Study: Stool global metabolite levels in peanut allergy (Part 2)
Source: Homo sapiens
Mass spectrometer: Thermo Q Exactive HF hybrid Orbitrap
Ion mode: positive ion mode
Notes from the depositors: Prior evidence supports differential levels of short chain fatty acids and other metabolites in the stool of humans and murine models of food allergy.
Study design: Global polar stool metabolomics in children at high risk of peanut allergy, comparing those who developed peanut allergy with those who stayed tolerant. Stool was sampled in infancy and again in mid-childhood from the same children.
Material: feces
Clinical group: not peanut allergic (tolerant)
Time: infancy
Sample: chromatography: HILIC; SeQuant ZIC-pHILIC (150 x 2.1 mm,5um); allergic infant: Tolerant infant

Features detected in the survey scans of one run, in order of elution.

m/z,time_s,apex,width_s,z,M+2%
160.109,611,1.6e5,17,-,-
275.134,611,1.4e5,20,-,-
146.182,611,1.4e5,9,-,-
176.092,611,1.1e5,16,-,-
214.083,611,8.8e4,11,-,-
194.102,611,8.7e4,7,-,-
105.043,611,7.9e4,11,-,-
190.119,611,7.2e4,13,-,-
236.112,611,6.4e4,9,-,-
143.082,612,3.0e5,14,-,-
291.117,612,1.2e5,10,-,-
319.099,612,8.8e4,24,-,-
303.156,612,8.3e4,6,-,-
307.149,612,7.8e4,9,-,-
232.092,612,7.4e4,7,-,-
291.120,612,7.0e4,13,-,-
134.118,612,6.6e4,6,-,-
116.071,613,4.0e5,28,-,-
221.114,613,2.9e5,10,-,-
186.077,613,1.5e5,9,-,-
275.136,613,1.2e5,17,-,-
84.045,613,9.5e4,13,-,-
232.094,613,9.2e4,12,-,-
335.180,613,8.0e4,16,-,-
163.071,613,7.1e4,9,-,-
109.082,615,7.2e4,7,-,-
274.091,615,6.9e4,17,-,-
182.082,615,6.4e4,16,-,-
256.080,615,6.4e4,16,-,-
247.128,616,3.5e5,5,-,-
80.949,616,1.7e5,14,-,-
246.180,616,1.5e5,20,1,-
335.183,616,1.1e5,8,-,-
248.112,616,9.6e4,43,-,-
231.099,616,7.3e4,12,-,-
148.061,618,3.2e5,19,-,-
212.151,618,7.0e4,13,-,-
81.054,619,1.9e5,55,-,-
246.182,619,1.8e5,16,1,-
218.103,619,1.3e5,15,-,-
112.040,619,1.0e5,26,-,-
288.132,619,9.3e4,16,-,-
256.083,619,7.7e4,15,-,-
152.129,620,2.8e5,36,-,-
214.091,620,2.7e5,21,1,-
218.102,620,1.3e5,13,-,-
323.096,620,1.2e5,21,-,-
230.115,620,1.0e5,15,-,-
288.129,620,9.3e4,12,-,-
202.229,620,7.3e4,45,-,-
212.039,620,7.0e4,31,-,-
229.120,620,7.0e4,14,-,-
276.067,620,6.4e4,9,-,-
248.058,622,1.8e5,13,-,-
130.087,622,8.1e4,13,-,-
135.056,622,7.7e4,9,-,-
230.113,622,7.1e4,16,-,-
323.099,623,9.2e4,20,-,-
219.108,623,8.2e4,16,-,-
166.054,623,7.0e4,5,-,-
130.160,624,4.1e5,25,-,-
248.060,624,2.0e5,11,1,-
74.097,624,1.4e5,46,-,-
269.113,624,6.5e4,14,-,-
134.082,626,4.9e5,21,1,-
205.069,626,4.5e5,11,-,-
132.066,626,2.1e5,12,-,-
88.076,626,1.3e5,51,-,-
219.110,626,1.0e5,17,-,-
238.093,626,7.8e4,17,-,-
180.160,626,7.6e4,8,-,-
367.120,626,7.0e4,41,-,-
248.131,626,6.4e4,13,-,-
171.113,627,4.8e5,29,-,-
128.954,627,1.9e5,17,-,-
190.108,627,1.2e5,6,-,-
162.077,628,2.3e5,14,-,-
177.088,628,8.8e4,14,-,-
186.074,630,4.1e5,10,-,-
246.110,630,2.2e5,6,-,-
214.091,630,1.9e5,35,-,-
287.122,630,9.1e4,13,-,-
204.143,630,8.5e4,8,-,-
169.098,630,8.4e4,14,-,-
205.108,630,7.9e4,9,-,-
287.125,630,7.8e4,16,-,-
238.091,630,6.6e4,21,-,-
229.032,631,3.1e5,9,1,-
310.112,631,2.2e5,21,1,-
104.090,631,2.1e5,9,-,-
104.052,631,1.9e5,8,-,-
202.107,631,1.3e5,12,-,-
163.061,631,1.0e5,5,-,-
143.034,631,8.0e4,15,-,-
104.052,632,2.7e5,5,-,-
310.114,632,2.7e5,16,1,-
207.050,632,2.3e5,12,-,-
123.041,632,1.1e5,24,-,-
86.097,632,9.8e4,26,-,-
100.113,632,7.8e4,41,-,-
104.091,633,3.5e5,4,1,-
260.162,633,1.4e5,19,-,-
346.199,635,2.4e5,15,1,-
315.160,635,1.9e5,21,-,-
260.159,635,1.4e5,15,-,-
163.061,635,1.3e5,13,-,-
178.071,635,1.2e5,12,-,-
242.104,635,7.9e4,17,-,-
171.029,635,6.4e4,12,-,-
346.196,636,2.0e5,15,1,-
146.084,636,1.1e5,15,-,-
606.189,637,1.5e5,22,1,-
105.068,637,1.4e5,14,-,-
126.053,637,1.1e5,10,-,-
351.160,637,1.1e5,21,1,-
206.103,637,9.9e4,19,-,-
145.098,639,8.6e4,10,-,-
178.072,640,2.0e5,17,-,-
270.098,640,1.5e5,15,1,-
351.157,640,1.4e5,17,-,-
97.992,640,1.1e5,38,-,-
103.819,640,6.4e4,14,-,-
104.090,641,4.6e5,6,-,-
315.157,641,2.0e5,18,1,-
270.096,641,1.6e5,17,1,-
228.034,641,1.5e5,13,-,-
207.135,641,7.5e4,12,-,-
204.087,642,1.6e5,10,-,-
205.119,642,1.2e5,21,-,-
145.098,642,8.3e4,8,-,-
104.082,642,6.9e4,14,-,-
126.053,642,6.7e4,14,-,-
104.052,644,3.6e5,15,-,-
241.089,644,2.3e5,13,-,-
228.032,644,1.3e5,14,-,-
129.066,644,8.5e4,18,-,-
274.188,646,3.3e5,13,1,-
133.032,646,2.9e5,10,-,-
204.033,646,2.7e5,10,-,-
204.087,646,1.7e5,9,-,-
147.121,646,1.4e5,9,-,-
222.042,646,1.3e5,13,-,-
222.044,646,1.1e5,15,-,-
234.135,646,9.1e4,35,-,-
147.077,646,8.0e4,18,-,-
180.160,646,7.4e4,22,-,-
274.186,648,2.5e5,17,-,-
347.096,648,2.4e5,42,1,-
132.049,648,1.1e5,5,-,-
187.058,648,9.7e4,12,-,-
180.045,648,6.3e4,15,-,-
171.150,649,1.1e5,19,-,-
252.109,649,6.7e4,17,-,-
146.981,650,2.0e5,35,-,-
214.092,650,1.8e5,19,-,-
342.138,650,1.7e5,46,-,-
222.098,650,1.5e5,15,-,-
136.043,650,1.5e5,13,-,-
198.098,650,1.4e5,15,-,-
258.107,650,9.6e4,21,-,-
189.124,650,9.4e4,17,-,-
100.113,650,7.5e4,18,-,-
241.130,650,7.0e4,13,-,-
263.072,650,6.9e4,8,-,-
241.128,650,6.9e4,15,-,-
276.118,650,6.5e4,17,-,-
202.108,652,4.0e5,10,1,-
163.133,652,2.1e5,21,-,-
229.128,652,1.6e5,11,-,-
123.041,652,1.6e5,22,-,-
246.182,652,1.5e5,12,1,-
222.096,652,1.5e5,17,-,-
246.180,652,1.5e5,10,1,-
258.110,652,1.2e5,12,-,-
164.067,652,1.2e5,18,-,-
335.183,652,1.1e5,12,-,-
251.125,652,1.1e5,10,-,-
286.141,652,1.1e5,13,-,-
148.097,652,1.0e5,13,-,-
250.130,652,8.9e4,16,-,-
606.191,652,8.8e4,11,-,-
252.106,652,7.6e4,13,-,-
219.135,652,6.8e4,11,-,-
172.061,652,6.6e4,5,-,-
178.059,653,3.1e5,10,-,-
272.123,653,2.4e5,15,-,-
272.125,653,2.3e5,16,-,-
152.128,653,2.2e5,8,-,-
107.066,653,1.9e5,11,-,-
176.092,653,1.5e5,10,-,-
198.098,653,1.4e5,5,-,-
286.138,653,1.3e5,13,-,-
335.179,653,1.2e5,11,-,-
124.073,653,1.2e5,5,-,-
250.127,653,1.2e5,9,-,-
263.075,653,1.2e5,8,-,-
169.098,653,9.2e4,22,-,-
251.122,653,8.1e4,12,-,-
276.120,653,8.1e4,6,-,-
338.344,653,7.9e4,42,-,-
78.068,653,7.6e4,8,-,-
156.112,653,7.3e4,5,-,-
248.114,653,6.5e4,10,-,-
118.080,654,3.3e5,8,-,-
187.070,654,3.0e5,7,-,-
365.103,654,2.0e5,8,-,-
164.030,654,1.8e5,9,-,-
354.286,654,1.1e5,8,-,-
220.083,654,6.9e4,6,-,-
128.071,654,6.7e4,5,-,-
110.072,655,3.7e5,9,-,-
226.072,655,1.3e5,8,-,-
120.090,655,1.2e5,9,-,-
223.108,655,1.0e5,7,-,-
123.041,658,2.0e5,7,-,-
113.108,660,1.3e5,10,-,-
87.079,663,5.2e5,7,-,-
132.042,663,4.6e5,13,-,-
131.605,663,3.9e5,27,-,-
132.551,663,3.9e5,15,-,-
86.363,664,3.2e5,9,-,-
96.226,664,1.2e5,6,-,-
265.150,664,1.2e5,11,-,-
74.097,664,8.1e4,9,-,-
132.136,666,5.2e5,15,-,-
131.868,666,4.1e5,21,-,-
107.880,666,1.5e5,15,-,-
86.359,666,1.4e5,27,-,-
285.126,667,5.0e5,13,-,-
264.142,667,4.9e5,15,-,-
107.876,667,3.8e5,8,-,-
96.222,667,3.8e5,13,-,-
77.940,667,3.3e5,9,-,-
70.693,667,2.0e5,19,-,-
86.358,667,1.9e5,23,-,-
115.051,667,1.8e5,26,-,-
121.779,667,1.6e5,13,-,-
77.797,667,1.5e5,20,-,-
77.938,667,1.5e5,25,-,-
132.171,669,5.0e5,24,-,-
132.046,669,4.8e5,22,-,-
77.820,669,1.7e5,18,-,-
77.764,669,1.5e5,24,-,-
86.362,669,1.4e5,15,-,-
77.774,669,1.4e5,23,-,-
77.831,669,1.4e5,24,-,-
132.286,670,3.6e5,16,-,-
107.874,670,3.4e5,12,-,-
184.474,670,1.7e5,25,-,-
263.223,670,1.6e5,8,-,-
206.139,670,1.3e5,12,-,-
96.220,670,1.1e5,31,-,-
77.763,672,1.1e5,17,-,-
70.695,672,1.0e5,25,-,-
264.144,673,4.3e5,14,-,-
146.118,673,3.7e5,24,-,-
216.493,673,1.0e5,9,-,-
72.056,674,5.3e5,8,-,-
96.217,675,1.5e5,11,-,-
77.935,675,9.5e4,12,-,-
77.826,675,9.4e4,8,-,-
121.783,677,2.6e5,21,-,-
107.871,680,2.4e5,10,-,-
215.069,680,2.3e5,10,-,-
70.691,680,2.1e5,5,-,-
77.775,680,8.8e4,7,-,-
229.129,681,3.4e5,26,-,-
273.074,681,2.7e5,8,-,-
171.149,681,2.0e5,11,-,-
146.082,682,3.2e5,13,-,-
212.053,682,2.7e5,10,-,-
127.021,682,2.1e5,4,-,-
224.076,682,1.8e5,6,-,-
110.072,682,1.8e5,13,-,-
90.071,682,1.4e5,11,-,-
244.203,684,5.1e5,13,-,-
163.133,684,2.1e5,10,-,-
215.071,684,1.7e5,10,-,-
108.012,684,1.3e5,4,-,-
114.067,685,4.4e5,6,-,-
172.061,685,4.3e5,13,-,-
274.141,685,3.9e5,16,1,-
302.136,685,2.8e5,13,-,-
273.077,685,1.8e5,6,-,-
123.041,685,1.7e5,6,-,-
253.031,685,1.5e5,7,-,-
100.113,685,1.5e5,7,-,-
132.017,685,1.4e5,12,-,-
147.108,686,3.4e5,6,-,-
212.054,686,2.9e5,7,-,-
236.183,686,1.7e5,20,-,-
376.050,686,1.6e5,10,-,-
398.032,686,1.6e5,15,-,-
269.112,686,1.6e5,7,-,-
235.080,686,1.4e5,7,-,-
96.222,686,1.2e5,7,-,-
77.940,686,1.1e5,7,-,-
86.359,686,1.1e5,7,-,-
121.780,686,1.0e5,9,-,-
274.138,688,4.5e5,16,1,-
125.997,688,3.8e5,13,-,-
302.133,688,3.5e5,12,-,-
161.092,688,3.1e5,7,-,-
164.092,688,1.9e5,11,-,-
236.185,688,1.7e5,32,-,-
195.033,688,1.3e5,12,-,-
88.076,688,1.2e5,6,-,-
245.206,688,1.1e5,10,-,-
523.045,688,1.1e5,10,-,-
150.000,688,1.0e5,5,-,-
155.155,688,1.0e5,17,-,-
202.228,688,9.9e4,10,-,-
167.049,689,5.1e5,15,-,-
147.045,689,3.7e5,14,-,-
126.048,689,3.3e5,11,-,-
169.058,689,2.4e5,7,-,-
171.113,689,2.3e5,10,-,-
74.097,689,1.5e5,35,-,-
130.077,689,1.0e5,10,-,-
810.642,689,9.0e4,15,-,-
166.087,689,7.5e4,6,-,-
358.136,691,1.7e5,12,-,-
287.134,691,7.7e4,9,-,-
148.074,692,3.0e5,12,-,-
190.126,692,2.9e5,15,-,-
171.077,692,2.8e5,13,-,-
127.022,692,1.8e5,9,-,-
234.076,692,1.1e5,16,-,-
214.082,692,1.0e5,8,-,-
133.097,692,8.8e4,9,-,-
96.045,692,8.1e4,5,-,-
306.128,692,7.6e4,11,-,-
226.072,693,2.7e5,12,1,-
358.133,693,1.8e5,19,-,-
202.071,693,1.7e5,18,-,-
273.018,693,1.1e5,12,-,-
164.067,693,1.1e5,8,-,-
268.101,693,1.1e5,17,-,-
410.165,693,7.9e4,14,-,-
180.045,693,7.9e4,15,-,-
246.021,693,6.5e4,4,-,-
229.131,694,4.2e5,19,-,-
152.128,694,3.3e5,14,-,-
202.072,694,2.5e5,9,-,-
267.097,694,2.5e5,16,-,-
367.123,694,2.5e5,10,-,-
267.099,694,2.3e5,12,1,-
367.119,694,2.1e5,23,-,-
116.071,694,2.1e5,17,-,-
146.981,694,2.0e5,10,-,-
90.092,694,2.0e5,15,-,-
169.986,694,1.9e5,10,-,-
203.053,694,1.5e5,10,-,-
123.041,694,1.4e5,9,-,-
174.088,694,1.3e5,8,-,-
146.125,694,1.2e5,7,-,-
86.097,694,1.1e5,13,-,-
146.061,694,1.1e5,8,-,-
198.096,694,1.0e5,9,-,-
150.076,694,9.7e4,4,-,-
410.169,694,9.4e4,9,-,-
329.004,694,8.9e4,14,-,-
202.228,694,8.3e4,12,-,-
338.340,694,7.5e4,13,-,-
128.071,694,7.4e4,6,-,-
162.076,694,7.4e4,6,-,-
226.120,694,7.2e4,12,-,-
147.109,696,3.1e5,7,-,-
169.134,696,3.1e5,14,-,-
226.070,696,2.6e5,15,-,-
171.113,696,2.5e5,12,-,-
136.590,696,2.1e5,13,-,-
101.072,696,2.0e5,13,-,-
171.150,696,1.4e5,12,-,-
198.098,696,1.3e5,12,-,-
234.078,696,1.2e5,19,-,-
90.040,696,1.1e5,10,-,-
84.081,696,9.5e4,14,-,-
166.087,696,9.2e4,7,-,-
327.007,696,8.6e4,9,-,-
391.282,696,8.1e4,7,-,-
141.066,696,7.3e4,13,-,-
90.092,697,2.2e5,8,-,-
272.173,697,2.0e5,12,1,-
244.167,697,1.6e5,19,-,-
466.160,697,1.3e5,25,-,-
252.106,697,1.1e5,10,-,-
214.083,697,7.9e4,5,-,-
133.061,697,6.7e4,8,-,-
120.045,697,6.7e4,8,-,-
163.133,698,2.0e5,15,-,-
273.074,698,1.5e5,9,-,-
74.061,698,1.1e5,28,-,-
90.071,700,4.1e5,8,-,-
301.141,700,2.6e5,12,-,-
272.170,700,2.0e5,20,-,-
273.076,700,9.4e4,14,-,-
169.098,700,9.2e4,21,-,-
215.068,700,8.6e4,11,-,-
130.024,700,8.1e4,18,-,-
